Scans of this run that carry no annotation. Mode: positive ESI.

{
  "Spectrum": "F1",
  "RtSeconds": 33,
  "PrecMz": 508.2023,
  "peak_list": {"120.0807": 100.00, "166.0860": 83.01, "167.0899": 12.94, "121.0827": 8.59, "149.0599": 5.25, "131.0490": 4.72, "145.0496": 3.26}
}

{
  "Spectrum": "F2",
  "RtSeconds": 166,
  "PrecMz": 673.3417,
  "peak_list": {"244.1304": 100.00, "504.2474": 21.75, "314.1362": 21.70, "233.1296": 14.20, "147.0756": 11.75, "355.2351": 11.58, "245.1326": 9.97, "413.2065": 9.95, "227.1032": 8.75, "261.1245": 8.69, "185.0928": 6.25, "385.2094": 5.78, "670.3948": 5.43, "70.0665": 5.40, "258.1820": 5.26, "505.2538": 5.10, "268.1649": 4.93, "407.1930": 4.90, "673.3386": 4.89, "315.1414": 4.54, "526.2934": 4.36, "157.0967": 4.18}
}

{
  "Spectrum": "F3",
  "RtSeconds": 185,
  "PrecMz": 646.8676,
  "peak_list": {"244.1306": 100.00, "147.0770": 21.51, "581.2957": 11.08, "482.2271": 11.03, "245.1335": 10.69, "411.1921": 5.38, "130.0510": 5.27, "227.1033": 5.10, "553.3010": 4.84, "452.2896": 4.10, "582.3001": 3.94, "454.2289": 3.73, "483.2280": 3.43, "499.2547": 3.14}
}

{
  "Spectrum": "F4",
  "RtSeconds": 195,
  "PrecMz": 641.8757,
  "peak_list": {"244.1305": 100.00, "147.0771": 25.24, "173.1291": 13.45, "245.1335": 13.43, "201.1246": 7.78, "227.1037": 6.63, "216.0992": 4.08, "130.0509": 3.92, "216.1359": 3.27, "70.0665": 3.06, "503.2485": 3.05}
}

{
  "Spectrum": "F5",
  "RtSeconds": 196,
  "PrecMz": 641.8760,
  "peak_list": {"244.1306": 100.00, "147.0779": 23.21, "173.1290": 15.50, "245.1329": 12.38, "201.1241": 7.53, "227.1025": 6.18, "130.0506": 5.55, "216.0991": 5.25, "216.1351": 4.66, "503.2504": 3.23}
}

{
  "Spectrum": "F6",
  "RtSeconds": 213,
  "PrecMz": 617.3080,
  "peak_list": {"244.0947": 100.00, "358.1382": 74.76, "540.0104": 57.62, "216.0994": 40.45, "200.1408": 30.18, "477.9926": 22.16, "558.0191": 20.46, "471.2223": 19.79, "226.0845": 16.00, "359.1421": 15.26, "341.1140": 14.70, "475.9983": 14.51, "455.9903": 14.44, "228.1351": 14.20, "393.9740": 12.90, "199.0743": 11.20, "146.1196": 10.46, "227.0692": 10.18, "245.0969": 10.10, "322.1417": 9.63, "413.9797": 8.95, "86.0978": 8.66}
}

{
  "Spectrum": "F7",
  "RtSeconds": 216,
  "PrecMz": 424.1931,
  "peak_list": {"180.1033": 100.00, "303.1731": 14.09, "124.0761": 13.72, "181.1070": 12.25}
}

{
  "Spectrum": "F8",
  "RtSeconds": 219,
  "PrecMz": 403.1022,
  "peak_list": {"192.1036": 100.00, "206.1187": 88.23, "182.0279": 83.84, "205.1108": 79.39, "207.1252": 31.91, "238.0919": 26.05, "209.0643": 18.59, "181.0210": 17.09, "193.1061": 12.45, "149.0471": 10.84, "150.0567": 9.82, "211.0805": 8.47, "183.0308": 7.24, "204.1036": 6.98, "163.0753": 5.48, "191.0950": 5.18, "208.1284": 3.96, "190.0884": 3.91, "210.0644": 3.67, "249.1013": 3.64, "184.0291": 3.36, "164.0732": 3.34}
}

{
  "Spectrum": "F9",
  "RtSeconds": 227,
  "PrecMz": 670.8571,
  "peak_list": {"201.1241": 100.00, "173.1292": 67.53, "634.3337": 60.94, "300.1937": 57.71, "270.1204": 33.03, "635.3355": 25.49, "217.1345": 24.88, "136.0759": 22.99, "502.2809": 15.87, "337.2255": 13.48, "202.1274": 12.96, "521.2634": 12.43, "245.1302": 11.86, "537.2827": 11.76, "480.2597": 11.37, "365.2220": 10.75, "439.7325": 10.13, "521.7649": 9.92, "301.1967": 9.84, "110.0719": 9.17, "155.0831": 8.59, "235.1454": 7.59}
}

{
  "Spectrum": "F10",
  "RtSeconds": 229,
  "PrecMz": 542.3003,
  "peak_list": {"120.0815": 100.00, "219.1497": 40.09, "227.1035": 32.84, "217.1342": 30.76, "129.1024": 25.39, "247.1446": 17.47, "199.1074": 16.20, "186.1247": 13.12, "234.1454": 12.14, "169.0969": 11.88, "326.1715": 10.33, "121.0849": 10.28, "141.1026": 10.28, "245.1285": 8.22, "147.1135": 7.88, "220.1530": 7.73, "84.0823": 6.21, "201.1238": 6.12, "130.0865": 6.09, "70.0668": 5.78, "240.1347": 5.59, "72.0829": 5.53}
}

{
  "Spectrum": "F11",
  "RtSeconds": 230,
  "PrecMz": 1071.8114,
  "peak_list": {"860.4597": 100.00, "233.1504": 88.96, "860.1260": 77.10, "860.7952": 76.07, "798.4387": 49.90, "797.9366": 44.02, "708.0546": 43.80, "861.1280": 43.48, "707.7193": 39.58, "989.1885": 34.77, "203.0856": 33.54, "989.5214": 33.08, "702.0511": 30.47, "708.3881": 29.37, "173.0927": 28.86, "769.4271": 28.81, "701.7164": 27.81, "692.3379": 26.54, "304.1878": 26.37, "983.1842": 24.95, "769.0933": 24.85, "988.8538": 23.91}
}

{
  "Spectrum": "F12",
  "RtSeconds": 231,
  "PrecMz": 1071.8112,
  "peak_list": {"860.4615": 100.00, "233.1508": 91.36, "860.7951": 76.46, "860.1271": 71.92, "798.4396": 57.52, "797.9393": 51.61, "708.0557": 49.46, "861.1296": 45.43, "707.7204": 43.19, "203.0860": 37.28, "702.0507": 35.03, "989.1885": 32.47, "708.3896": 31.62, "769.4278": 30.49, "173.0930": 28.83, "989.5219": 28.56, "701.7172": 28.49, "304.1882": 27.69, "702.3849": 26.05, "692.3389": 25.73, "500.2384": 25.32, "983.1864": 23.75}
}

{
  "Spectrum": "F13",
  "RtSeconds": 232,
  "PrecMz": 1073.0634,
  "peak_list": {"860.4609": 100.00, "233.1505": 85.25, "860.1261": 73.24, "860.7949": 71.83, "798.4395": 55.81, "797.9375": 45.56, "708.0552": 44.17, "707.7202": 38.75, "861.1296": 38.65, "203.0858": 33.42, "989.1878": 33.18, "702.0507": 29.91, "708.3892": 28.64, "769.4272": 28.12, "173.0927": 27.47, "304.1879": 27.10, "989.5216": 26.86, "701.7171": 25.61, "702.3820": 24.48, "983.1838": 24.28, "692.3380": 23.99, "988.8530": 23.71}
}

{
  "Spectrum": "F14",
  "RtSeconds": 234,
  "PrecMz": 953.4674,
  "peak_list": {"923.4160": 100.00, "953.4672": 54.59, "312.1562": 52.15, "825.4384": 51.76, "284.1254": 50.20, "924.4171": 44.51, "428.1448": 41.72, "201.1243": 33.08, "527.2131": 30.40, "397.2091": 29.25, "496.2789": 28.93, "429.2380": 28.12, "330.1675": 26.88, "904.4791": 26.17, "826.4429": 23.56, "904.9783": 21.83, "884.4516": 20.04, "885.4540": 17.75, "299.1009": 15.55, "369.2147": 15.16, "770.4092": 14.65, "905.4780": 14.64}
}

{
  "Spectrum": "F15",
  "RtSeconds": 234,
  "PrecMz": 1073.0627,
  "peak_list": {"860.4606": 100.00, "233.1504": 90.48, "860.1262": 81.25, "860.7943": 72.56, "798.4388": 53.56, "708.0545": 44.92, "797.9379": 43.07, "707.7203": 41.02, "989.1870": 35.67, "861.1287": 34.72, "203.0859": 33.64, "173.0927": 31.27, "702.0507": 30.83, "769.4276": 30.54, "708.3882": 29.81, "304.1877": 28.59, "989.5207": 28.27, "692.3393": 26.44, "701.7164": 25.12, "500.2374": 24.33, "988.8525": 23.78, "769.0929": 23.43}
}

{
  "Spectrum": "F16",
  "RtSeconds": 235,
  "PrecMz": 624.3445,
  "peak_list": {"622.0312": 100.00, "540.0084": 10.63, "201.1244": 6.59, "477.9907": 4.14, "558.0192": 4.05}
}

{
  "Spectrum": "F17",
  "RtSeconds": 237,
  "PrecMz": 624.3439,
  "peak_list": {"622.0313": 100.00, "540.0084": 10.55, "477.9906": 3.95, "558.0186": 3.52}
}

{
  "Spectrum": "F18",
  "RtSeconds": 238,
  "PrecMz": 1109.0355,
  "peak_list": {"415.2355": 100.00, "1109.0363": 60.45, "950.9605": 37.82, "212.1042": 35.18, "951.4619": 33.42, "211.1451": 25.61, "416.2400": 24.54, "951.9651": 20.95, "183.1500": 17.86, "527.2512": 13.31, "316.1511": 12.68, "422.2427": 12.18, "546.2763": 10.95, "845.4111": 10.66, "952.4681": 9.70, "413.2062": 9.23, "845.9137": 8.23, "318.1819": 7.76, "184.1089": 7.23, "233.1502": 7.18, "86.0972": 7.14, "737.3859": 6.95}
}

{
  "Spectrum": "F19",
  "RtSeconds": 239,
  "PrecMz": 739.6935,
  "peak_list": {"263.1400": 100.00, "233.0966": 22.31, "217.1346": 21.78, "226.1557": 18.04, "264.1434": 13.84, "714.3846": 13.71, "610.8245": 12.32, "185.0929": 12.26, "245.1294": 12.02, "261.0910": 9.82, "166.0867": 8.28, "611.3248": 8.10, "633.3408": 6.81, "389.2202": 6.52, "326.1723": 5.95, "715.3904": 5.59, "209.0927": 4.97, "588.3039": 4.93, "167.0833": 4.81, "374.1723": 4.62, "585.3398": 3.96, "479.7564": 3.49}
}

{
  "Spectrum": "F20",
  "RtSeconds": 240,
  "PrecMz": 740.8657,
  "peak_list": {"263.1400": 100.00, "226.1557": 25.49, "217.1344": 25.27, "233.0963": 22.77, "264.1431": 16.80, "714.3845": 14.40, "185.0925": 14.38, "245.1293": 13.21, "261.0914": 10.74, "610.8229": 9.32, "166.0868": 9.16, "389.2193": 8.97, "326.1725": 8.46, "611.3250": 7.90, "633.3414": 7.82, "167.0825": 7.37, "70.0663": 6.76, "715.3873": 6.41, "209.0929": 6.00, "588.3051": 5.70, "374.1725": 4.35, "129.1026": 4.12}
}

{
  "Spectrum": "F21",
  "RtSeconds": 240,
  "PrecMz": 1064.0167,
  "peak_list": {"1064.0154": 100.00, "908.4375": 43.07, "217.1340": 39.79, "233.0957": 35.30, "216.0985": 34.50, "933.9720": 33.54, "933.4705": 33.30, "226.1556": 31.88, "415.2356": 31.54, "245.1292": 30.30, "261.0901": 28.56, "893.4245": 21.86, "434.2265": 21.77, "347.1927": 19.85, "950.9615": 19.60, "358.1440": 19.35, "934.4769": 18.71, "951.4606": 18.69, "329.1815": 17.92, "714.3834": 17.68, "505.2122": 17.32, "909.4385": 16.93}
}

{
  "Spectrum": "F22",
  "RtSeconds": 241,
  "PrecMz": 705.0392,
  "peak_list": {"219.1488": 100.00, "120.0813": 95.21, "247.1449": 61.96, "227.1032": 45.70, "217.1339": 40.94, "326.1721": 33.40, "245.1278": 31.08, "169.0970": 24.01, "297.1610": 22.83, "141.1022": 20.98, "327.1723": 19.46, "264.1247": 18.76, "199.1081": 17.19, "129.1022": 17.11, "345.1841": 15.28, "233.0961": 13.56, "318.1825": 12.67, "248.1494": 11.78, "676.6898": 11.00, "426.2033": 10.88, "471.2242": 10.42, "228.1050": 9.99}
}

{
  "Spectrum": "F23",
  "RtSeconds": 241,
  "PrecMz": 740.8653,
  "peak_list": {"263.1400": 100.00, "226.1559": 26.17, "217.1343": 25.37, "233.0964": 24.18, "264.1431": 16.37, "245.1294": 14.45, "185.0927": 14.32, "714.3835": 13.04, "261.0913": 11.36, "389.2205": 9.36, "166.0867": 9.27, "326.1724": 8.78, "610.8230": 8.70, "167.0825": 8.45, "611.3242": 7.46, "633.3424": 7.41, "70.0668": 6.87, "209.0932": 6.62, "715.3885": 5.67, "129.1022": 5.11, "181.0983": 4.62, "489.2358": 4.55}
}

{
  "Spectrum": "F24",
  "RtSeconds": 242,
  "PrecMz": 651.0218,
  "peak_list": {"120.0812": 100.00, "219.1501": 96.19, "247.1451": 49.78, "227.1038": 37.70, "217.1345": 37.55, "169.0979": 21.91, "326.1724": 19.59, "245.1290": 17.44, "141.1024": 15.78, "199.1086": 15.50, "220.1531": 14.89, "129.1027": 11.78, "248.1482": 9.42, "121.0845": 9.28, "318.1832": 8.07, "186.1250": 7.52, "544.9628": 7.34, "545.2950": 7.05, "316.1666": 6.59, "374.1725": 6.13, "218.1378": 5.89, "240.1356": 5.89}
}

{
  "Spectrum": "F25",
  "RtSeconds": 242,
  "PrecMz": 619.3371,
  "peak_list": {"219.1501": 100.00, "120.0813": 74.56, "247.1449": 58.98, "227.1035": 38.57, "326.1726": 33.23, "217.1345": 32.45, "351.2048": 24.99, "245.1298": 19.89, "460.7495": 17.64, "220.1533": 15.48, "204.1353": 15.01, "169.0975": 13.66, "450.2733": 12.14, "540.0072": 11.83, "496.2677": 11.25, "473.2421": 10.66, "461.2510": 10.21, "318.1832": 10.21, "248.1482": 9.97, "199.1089": 9.69, "141.1028": 9.47, "121.0847": 7.70}
}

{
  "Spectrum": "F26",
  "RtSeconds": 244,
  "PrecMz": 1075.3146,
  "peak_list": {"860.4598": 100.00, "247.1667": 95.61, "860.7951": 87.21, "860.1260": 67.72, "798.4389": 60.06, "797.9381": 53.71, "203.0857": 50.68, "146.1180": 49.83, "233.1504": 49.32, "708.0555": 44.31, "861.1295": 43.77, "989.1860": 34.40, "989.5223": 34.20, "707.7194": 34.13, "692.3389": 32.54, "702.0497": 32.03, "769.4260": 30.54, "500.2386": 30.25, "708.3878": 30.25, "983.1845": 28.98, "701.7144": 28.96, "199.1091": 28.39}
}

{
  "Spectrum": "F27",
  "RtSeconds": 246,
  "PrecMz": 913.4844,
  "peak_list": {"284.1258": 100.00, "843.4489": 88.48, "397.2102": 56.01, "844.4537": 40.38, "219.1349": 39.99, "625.3218": 37.40, "913.4846": 33.45, "496.2785": 30.08, "884.4505": 27.88, "369.2154": 24.87, "348.1788": 22.73, "690.3649": 22.66, "633.8228": 22.11, "229.1193": 20.89, "634.3232": 17.25, "132.1024": 17.22, "330.1678": 17.05, "690.8647": 16.97, "804.4209": 15.72, "492.2648": 15.19, "739.8998": 14.56, "447.2468": 14.38}
}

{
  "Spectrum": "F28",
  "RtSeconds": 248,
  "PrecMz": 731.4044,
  "peak_list": {"187.1449": 100.00, "215.1400": 34.79, "116.0709": 11.93, "188.1480": 11.85, "183.1499": 9.83, "110.0724": 9.62, "211.1434": 8.64, "431.2155": 7.86, "216.1422": 6.72, "245.1177": 6.54, "217.0832": 6.41, "326.2084": 6.29, "673.8710": 6.15, "494.2341": 6.05, "708.3358": 6.03, "251.1510": 5.57, "316.1867": 5.45, "607.3228": 5.21, "316.1541": 4.73, "223.1546": 4.56, "706.3929": 4.08, "576.3466": 3.86}
}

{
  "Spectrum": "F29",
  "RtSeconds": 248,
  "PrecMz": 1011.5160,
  "peak_list": {"231.0979": 100.00, "233.1504": 53.66, "344.1830": 46.80, "173.0914": 28.30, "199.1090": 24.76, "304.1865": 24.61, "640.3694": 22.19, "369.1802": 20.50, "655.3687": 18.31, "203.1043": 17.74, "429.1995": 15.80, "500.2347": 15.80, "599.3036": 15.65, "542.2804": 15.21, "244.1302": 14.54, "983.5466": 14.54, "524.2766": 14.20, "527.2883": 14.20, "171.1149": 13.71, "984.4975": 13.71, "387.1842": 13.09, "268.1274": 12.45}
}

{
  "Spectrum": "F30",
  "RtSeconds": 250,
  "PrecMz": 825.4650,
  "peak_list": {"244.1300": 100.00, "147.0767": 16.46, "245.1329": 14.26, "482.2265": 12.16, "581.2952": 12.05, "411.1892": 7.23, "413.2385": 6.74, "199.1813": 5.99, "227.1759": 5.10, "227.1046": 4.91, "300.1568": 4.89, "582.2967": 4.41, "553.2979": 4.00, "454.2323": 3.43}
}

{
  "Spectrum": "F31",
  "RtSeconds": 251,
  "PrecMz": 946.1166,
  "peak_list": {"415.2355": 100.00, "188.0714": 56.69, "205.0978": 42.63, "183.1497": 41.21, "211.1447": 39.33, "934.4185": 32.69, "212.1035": 28.64, "534.2211": 28.49, "416.2391": 25.27, "217.0822": 23.60, "318.1816": 19.96, "288.1203": 17.43, "935.4200": 14.54, "821.3336": 13.55, "647.3066": 11.99, "159.0918": 11.88, "619.2755": 9.10, "546.2750": 8.08, "845.4128": 7.96, "845.9171": 7.76, "70.0666": 7.71, "516.2130": 7.60}
}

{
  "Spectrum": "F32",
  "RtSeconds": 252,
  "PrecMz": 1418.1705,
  "peak_list": {"415.2354": 100.00, "1418.1696": 98.19, "934.4183": 42.80, "416.2382": 22.97, "534.2222": 20.68, "935.4221": 19.71, "821.3345": 17.30, "211.1446": 14.98, "546.2751": 14.33, "647.3079": 10.65, "916.4080": 9.60, "619.2772": 9.42, "822.3359": 8.31, "183.1498": 8.26, "601.2637": 6.63, "1274.6116": 6.60, "1145.5166": 6.20, "906.4235": 6.16, "288.1200": 6.09, "535.2240": 5.62, "1211.0542": 5.18, "318.1817": 5.12}
}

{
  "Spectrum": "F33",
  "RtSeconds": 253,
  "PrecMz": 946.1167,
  "peak_list": {"415.2356": 100.00, "188.0716": 65.14, "183.1498": 46.78, "211.1449": 46.70, "205.0971": 42.72, "534.2208": 35.94, "217.0826": 33.57, "212.1038": 29.54, "416.2381": 24.85, "934.4172": 22.83, "288.1218": 20.47, "318.1834": 18.23, "647.3070": 16.72, "821.3376": 16.63, "935.4201": 13.65, "159.0926": 12.96, "601.2672": 10.39, "70.0665": 10.33, "845.4147": 9.85, "916.4113": 9.51, "845.9169": 9.49, "472.2063": 9.13}
}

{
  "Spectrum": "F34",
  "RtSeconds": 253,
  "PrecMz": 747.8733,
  "peak_list": {"277.1561": 100.00, "226.1554": 24.28, "180.1023": 23.47, "233.0954": 21.63, "278.1593": 19.56, "217.1346": 18.80, "245.1294": 14.16, "714.3840": 13.12, "185.0924": 13.00, "261.0921": 11.07, "389.2193": 7.99, "633.3420": 7.45, "70.0664": 7.17, "326.1745": 6.56, "617.8340": 6.35, "120.0813": 6.21, "715.3893": 6.09, "167.0821": 5.65, "618.3323": 5.49, "181.1008": 5.14, "129.1038": 4.54, "209.0934": 4.33}
}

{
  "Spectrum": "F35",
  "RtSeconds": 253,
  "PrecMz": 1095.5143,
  "peak_list": {"415.2355": 100.00, "233.1503": 44.82, "183.1496": 33.62, "211.1442": 29.20, "678.3470": 29.03, "188.0721": 26.46, "416.2366": 25.29, "534.2229": 21.95, "737.3130": 21.56, "205.0978": 19.21, "203.0856": 19.12, "698.3566": 18.98, "951.4643": 18.35, "318.1831": 18.31, "887.1173": 18.20, "173.0929": 18.14, "212.1032": 17.63, "950.9667": 17.37, "886.7804": 16.65, "951.9677": 16.00, "269.1253": 15.83, "797.9387": 15.47}
}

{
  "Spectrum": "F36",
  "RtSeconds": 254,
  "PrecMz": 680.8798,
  "peak_list": {"229.1553": 100.00, "217.0823": 18.60, "230.1583": 14.93, "110.0712": 10.31, "189.0865": 9.33, "251.1512": 7.43, "183.1500": 6.41, "672.3219": 6.06, "171.0780": 5.47, "316.1528": 5.31, "70.0658": 4.71, "559.2386": 4.56, "494.2371": 4.21, "343.1626": 4.19, "211.1437": 3.84, "365.1938": 3.71, "223.1562": 3.68, "445.1960": 3.44}
}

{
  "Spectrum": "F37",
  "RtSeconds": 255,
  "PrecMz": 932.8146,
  "peak_list": {"640.3681": 100.00, "392.1935": 57.08, "323.1740": 47.14, "410.2041": 38.01, "641.3726": 31.01, "491.2618": 30.32, "526.2712": 22.90, "742.3747": 21.42, "295.1398": 21.01, "120.0806": 18.79, "395.2307": 18.79, "543.3150": 18.71, "509.2735": 16.70, "159.1137": 16.41, "637.7999": 15.84, "637.3000": 15.55, "742.8713": 15.48, "394.2112": 15.22, "278.1494": 14.88, "393.1965": 14.33, "673.3455": 14.11, "911.4129": 14.06}
}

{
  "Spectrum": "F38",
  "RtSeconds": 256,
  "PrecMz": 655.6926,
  "peak_list": {"120.0813": 100.00, "219.1501": 85.35, "227.1030": 42.11, "247.1449": 41.50, "217.1340": 33.03, "169.0975": 22.75, "141.1024": 22.49, "326.1717": 19.82, "129.1022": 15.81, "245.1296": 15.43, "220.1535": 13.33, "199.1075": 13.26, "121.0846": 13.18, "248.1470": 9.16, "257.1500": 7.17, "186.1254": 7.06, "318.1834": 7.06, "70.0671": 6.00, "298.1761": 5.66, "549.6334": 5.66, "374.1728": 5.52, "146.1175": 5.27}
}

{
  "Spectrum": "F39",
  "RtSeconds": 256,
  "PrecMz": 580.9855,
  "peak_list": {"120.0809": 100.00, "267.1497": 58.01, "295.1451": 42.70, "227.1036": 37.43, "217.1341": 30.81, "129.1013": 22.94, "245.1311": 17.10, "169.0975": 15.01, "199.1067": 13.67, "247.1442": 13.60, "186.1245": 12.73, "326.1711": 11.32, "121.0845": 10.28, "516.7878": 10.14, "219.1509": 9.47, "560.3408": 9.34, "394.2116": 9.03, "246.1805": 8.47, "517.7935": 8.03, "218.1397": 7.49, "268.1546": 7.06, "228.1061": 7.02}
}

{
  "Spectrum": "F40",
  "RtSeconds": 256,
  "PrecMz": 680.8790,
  "peak_list": {"229.1550": 100.00, "110.0704": 14.18, "70.0676": 12.45, "217.0838": 12.45, "171.0781": 9.83, "183.1475": 9.21, "230.1595": 9.16, "316.1505": 8.54, "445.1935": 7.82, "607.3177": 7.48, "244.0947": 5.98, "189.0870": 5.36, "120.0792": 4.97, "478.2768": 4.69, "251.1512": 4.64, "672.3220": 4.64, "129.0619": 4.47, "531.2607": 4.24}
}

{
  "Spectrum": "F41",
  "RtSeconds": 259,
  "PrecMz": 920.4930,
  "peak_list": {"284.1252": 100.00, "857.4631": 89.70, "233.1507": 68.31, "397.2089": 53.22, "146.1177": 43.31, "858.4677": 42.80, "920.4908": 35.94, "625.3233": 34.08, "496.2794": 28.37, "362.1940": 27.42, "884.4476": 26.59, "690.3649": 26.49, "369.2149": 26.34, "690.8663": 23.33, "633.8198": 21.31, "634.3205": 16.50, "86.0971": 16.16, "804.4189": 16.06, "344.1820": 15.75, "461.2613": 14.20, "285.1294": 14.07, "804.9199": 13.78}
}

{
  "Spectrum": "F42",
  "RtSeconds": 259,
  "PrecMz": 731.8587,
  "peak_list": {"263.1401": 100.00, "355.2639": 31.13, "226.1549": 31.01, "264.1440": 22.62, "217.1335": 19.24, "373.2749": 19.15, "714.3846": 12.16, "356.2699": 11.19, "340.1372": 10.68, "136.0754": 10.41, "337.2541": 9.56, "129.1011": 8.38, "181.0973": 8.29, "70.0663": 8.23, "245.1290": 7.02, "389.2234": 6.74, "166.0880": 6.71, "209.0927": 6.53, "715.3873": 6.23, "374.2763": 6.11, "405.2105": 5.93, "585.3409": 5.60}
}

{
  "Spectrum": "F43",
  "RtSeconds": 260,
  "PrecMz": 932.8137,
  "peak_list": {"640.3686": 100.00, "392.1944": 55.03, "410.2037": 43.26, "323.1725": 40.06, "641.3691": 37.70, "491.2633": 29.88, "742.8668": 21.55, "742.3699": 20.61, "295.1433": 19.60, "120.0804": 19.07, "637.3032": 18.35, "543.3106": 17.49, "212.1382": 16.53, "395.2303": 15.27, "296.1607": 15.09, "673.3386": 14.16, "526.2759": 13.77, "382.2134": 13.66, "226.1214": 12.33, "295.1757": 12.22, "394.2115": 12.15, "481.2787": 11.33}
}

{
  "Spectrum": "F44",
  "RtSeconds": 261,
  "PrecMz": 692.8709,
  "peak_list": {"267.1503": 100.00, "295.1452": 93.41, "120.0816": 85.16, "676.3689": 35.57, "227.1034": 29.69, "394.2141": 27.32, "326.1725": 26.32, "268.1542": 20.78, "296.1491": 19.57, "351.2047": 18.69, "217.1341": 17.14, "245.1290": 15.48, "677.3721": 14.61, "204.1349": 11.57, "460.7479": 10.78, "450.2739": 9.71, "395.2183": 8.91, "473.2414": 8.44, "219.1488": 7.91, "471.2277": 7.86, "247.1452": 7.69, "199.1073": 7.03}
}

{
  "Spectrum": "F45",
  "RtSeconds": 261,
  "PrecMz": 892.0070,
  "peak_list": {"292.1302": 100.00, "892.0045": 76.95, "136.0760": 72.90, "421.1725": 72.71, "181.0977": 52.29, "342.2397": 42.87, "681.4227": 32.93, "197.1299": 26.17, "275.1034": 22.49, "183.1496": 21.59, "169.1342": 21.25, "730.3801": 21.19, "681.9252": 17.94, "293.1320": 17.38, "211.1452": 17.21, "310.2146": 16.74, "617.2974": 13.66, "264.1350": 13.06, "422.1765": 12.77, "258.1077": 11.19, "682.4217": 10.50, "404.1459": 10.24}
}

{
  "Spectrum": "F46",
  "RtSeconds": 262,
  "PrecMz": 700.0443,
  "peak_list": {"120.0812": 100.00, "267.1503": 80.32, "295.1450": 58.45, "217.1338": 31.62, "227.1033": 26.27, "694.8768": 19.56, "245.1298": 16.48, "326.1719": 16.25, "394.2146": 16.25, "268.1539": 16.21, "695.3780": 15.84, "296.1477": 12.82, "169.0975": 11.80, "199.1082": 11.66, "121.0842": 9.94, "219.1490": 9.90, "141.1024": 8.64, "129.1026": 8.07, "695.8797": 6.75, "247.1448": 6.46, "186.1242": 5.75, "70.0664": 5.43}
}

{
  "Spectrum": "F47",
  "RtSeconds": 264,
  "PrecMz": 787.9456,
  "peak_list": {"229.1555": 100.00, "187.1449": 71.24, "215.1397": 28.71, "230.1587": 14.51, "431.2146": 8.27, "188.1478": 7.84, "787.9459": 5.82, "316.1880": 5.51, "110.0718": 5.05, "251.1518": 4.87, "494.2383": 4.53, "607.3228": 4.53, "439.2932": 4.52, "217.0832": 4.06, "183.1504": 3.58, "530.2844": 3.37, "216.1429": 3.10, "365.1940": 3.06}
}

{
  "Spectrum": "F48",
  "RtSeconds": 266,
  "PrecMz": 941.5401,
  "peak_list": {"941.5403": 100.00, "292.1302": 99.17, "421.1737": 76.07, "136.0759": 53.47, "181.0975": 33.30, "441.3087": 33.25, "730.9557": 25.37, "730.3794": 22.64, "825.9560": 19.60, "231.1712": 19.26, "731.4577": 18.70, "197.1290": 17.81, "826.4578": 17.59, "169.1340": 17.18, "211.1450": 17.15, "422.1764": 17.03, "617.2945": 16.78, "275.1035": 16.42, "883.0007": 16.17, "615.8732": 15.23, "882.4982": 13.99, "258.1102": 13.85}
}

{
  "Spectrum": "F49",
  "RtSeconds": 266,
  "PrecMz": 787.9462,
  "peak_list": {"229.1550": 100.00, "187.1444": 61.72, "215.1400": 26.59, "230.1586": 12.41, "431.2137": 7.02, "110.0716": 6.98, "188.1479": 6.77, "787.9418": 6.06, "183.1489": 5.33, "607.3195": 5.00, "439.2934": 4.97, "217.0834": 4.92, "316.1869": 4.78, "216.1434": 4.65, "413.2026": 3.93, "530.2831": 3.80, "494.2404": 3.70, "689.4354": 3.69, "478.2780": 3.36, "251.1513": 3.24, "461.2888": 3.02}
}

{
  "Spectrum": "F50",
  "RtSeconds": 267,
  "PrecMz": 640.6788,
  "peak_list": {"136.0762": 100.00, "181.0980": 33.69, "292.1314": 23.39, "258.1077": 8.90, "147.0447": 8.58, "197.1270": 8.53, "169.1351": 8.01, "119.0483": 7.78, "230.1141": 6.81, "137.0789": 6.76, "275.1039": 6.06, "293.1255": 5.92, "86.0989": 5.36, "231.1711": 5.31, "620.8481": 5.31, "84.0422": 5.13, "129.1045": 5.13, "258.0824": 4.75, "212.1052": 4.33, "70.0670": 4.19, "91.0545": 4.10, "199.1039": 4.10}
}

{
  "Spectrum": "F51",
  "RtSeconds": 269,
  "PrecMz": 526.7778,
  "peak_list": {"120.0810": 100.00, "245.1286": 45.95, "227.1030": 39.26, "219.1496": 39.16, "217.1345": 34.35, "199.1097": 27.71, "247.1419": 22.23, "471.2268": 17.69, "166.0872": 16.80, "121.0861": 13.90, "218.1360": 13.29, "374.1751": 12.82, "169.0968": 10.67, "316.1698": 9.36, "318.1799": 9.31, "415.2396": 9.08, "445.2255": 7.49, "265.1571": 7.39, "228.1064": 7.35, "427.2208": 7.07, "248.1501": 6.88, "298.1557": 6.46}
}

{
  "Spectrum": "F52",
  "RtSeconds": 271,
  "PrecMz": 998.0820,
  "peak_list": {"998.0815": 100.00, "405.2153": 59.03, "534.2579": 55.91, "258.1094": 36.84, "441.3089": 31.37, "249.1604": 25.22, "277.1555": 18.43, "843.4647": 18.32, "882.4987": 17.61, "730.9558": 16.71, "883.0007": 15.37, "730.3798": 15.32, "101.0713": 14.32, "535.2606": 14.31, "939.5406": 13.43, "731.4559": 13.22, "136.0761": 13.11, "292.1305": 13.10, "421.1718": 12.77, "406.2183": 12.71, "939.0416": 12.41, "231.1709": 12.31}
}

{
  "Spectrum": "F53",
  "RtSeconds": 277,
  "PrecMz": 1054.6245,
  "peak_list": {"1054.6250": 100.00, "647.3423": 48.22, "292.1304": 23.58, "421.1733": 22.49, "227.1763": 21.59, "441.3087": 21.04, "518.2996": 17.24, "648.3452": 16.36, "136.0760": 13.70, "939.5413": 12.74, "956.5485": 12.37, "534.2579": 11.62, "390.2402": 11.49, "199.1811": 11.14, "939.0414": 10.64, "258.1087": 10.29, "995.5845": 9.91, "996.0841": 9.53, "843.4645": 9.33, "619.3461": 8.95, "730.9552": 8.06, "211.1448": 6.79}
}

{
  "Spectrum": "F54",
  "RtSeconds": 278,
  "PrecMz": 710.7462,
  "peak_list": {"136.0757": 100.00, "199.1810": 87.16, "227.1767": 59.38, "86.0973": 46.53, "292.1308": 38.09, "231.1720": 37.13, "181.0974": 24.34, "258.1088": 18.88, "421.1751": 17.47, "183.1504": 17.31, "647.3436": 14.82, "169.1342": 13.61, "200.1869": 13.43, "249.1595": 12.76, "70.0664": 12.66, "390.2385": 12.56, "197.1283": 12.45, "211.1444": 11.55, "118.0876": 8.59, "228.1798": 8.29, "518.3002": 8.11, "405.2185": 7.40}
}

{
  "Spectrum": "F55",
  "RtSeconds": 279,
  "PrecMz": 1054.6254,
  "peak_list": {"1054.6257": 100.00, "647.3429": 51.56, "292.1306": 28.49, "421.1737": 25.98, "227.1764": 25.51, "441.3093": 23.30, "648.3458": 19.14, "518.2996": 18.60, "136.0762": 17.71, "199.1815": 14.33, "534.2583": 13.61, "939.0424": 13.44, "956.5498": 12.92, "258.1096": 12.90, "390.2407": 12.82, "939.5430": 12.79, "619.3479": 10.94, "843.4653": 10.47, "996.0869": 10.04, "995.5836": 9.91, "730.9561": 9.51, "407.2677": 8.34}
}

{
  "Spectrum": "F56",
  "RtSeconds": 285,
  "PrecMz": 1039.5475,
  "peak_list": {"640.3687": 100.00, "428.2156": 86.82, "392.1951": 52.59, "323.1730": 43.73, "491.2635": 33.86, "410.2058": 33.50, "120.0789": 27.59, "641.3719": 25.68, "226.1201": 24.91, "429.2192": 22.96, "295.1760": 21.30, "331.1620": 20.25, "526.2725": 18.93, "509.2717": 18.85, "195.1137": 17.58, "395.2286": 16.89, "187.1464": 16.47, "212.1415": 16.13, "673.3370": 15.20, "543.3162": 14.82, "296.1617": 14.31, "278.1539": 13.67}
}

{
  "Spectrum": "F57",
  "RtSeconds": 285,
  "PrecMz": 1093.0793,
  "peak_list": {"640.3685": 100.00, "392.1945": 38.53, "323.1724": 33.42, "641.3714": 28.66, "187.1449": 27.83, "491.2641": 27.20, "410.2060": 26.07, "120.0808": 15.53, "215.1392": 13.39, "543.3168": 11.90, "212.1409": 11.21, "509.2753": 10.33, "395.2284": 10.14, "187.1082": 9.99, "787.4383": 9.30, "226.1195": 8.91, "295.1421": 8.78, "295.1774": 8.71, "393.1966": 8.32, "481.2795": 8.31, "313.1506": 8.17, "526.2752": 8.08}
}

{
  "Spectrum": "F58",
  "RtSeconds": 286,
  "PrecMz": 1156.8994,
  "peak_list": {"300.1929": 100.00, "340.1624": 99.80, "828.4652": 94.34, "828.9671": 92.53, "896.8480": 92.29, "896.5121": 68.65, "453.2472": 65.97, "897.1819": 62.60, "968.5269": 59.91, "1032.6136": 56.05, "201.1239": 54.00, "968.0237": 49.54, "829.4693": 45.04, "226.1193": 45.00, "463.2586": 44.58, "638.3547": 44.36, "897.5173": 43.48, "537.3076": 39.92, "1073.6058": 38.01, "583.3248": 36.40, "969.0303": 34.35, "1033.6169": 32.76}
}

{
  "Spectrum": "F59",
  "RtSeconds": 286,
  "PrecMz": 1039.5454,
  "peak_list": {"640.3668": 100.00, "392.1932": 68.99, "187.1447": 66.75, "323.1736": 66.46, "428.2167": 59.38, "410.2059": 38.13, "641.3717": 38.13, "215.1390": 37.50, "491.2650": 34.11, "120.0814": 32.35, "395.2295": 29.52, "429.2204": 27.66, "632.4131": 24.28, "212.1400": 24.21, "313.1525": 23.78, "635.8591": 23.22, "526.2711": 22.64, "296.1621": 22.51, "295.1434": 22.29, "809.3882": 21.58, "331.1629": 20.74, "787.4355": 20.74}
}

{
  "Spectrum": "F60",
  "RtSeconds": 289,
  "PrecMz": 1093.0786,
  "peak_list": {"640.3685": 100.00, "392.1938": 40.72, "641.3726": 34.33, "323.1727": 33.72, "187.1445": 31.86, "491.2636": 30.66, "410.2054": 27.39, "543.3170": 16.76, "120.0810": 13.29, "215.1387": 12.47, "395.2292": 12.37, "509.2739": 11.68, "187.1084": 10.88, "526.2746": 10.83, "787.4371": 10.52, "673.3406": 10.02, "212.1411": 9.34, "226.1206": 9.01, "642.3754": 8.81, "382.2101": 8.58, "296.1603": 8.22, "393.1968": 7.97}
}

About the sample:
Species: Mus musculus
Mass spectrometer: impact
Sample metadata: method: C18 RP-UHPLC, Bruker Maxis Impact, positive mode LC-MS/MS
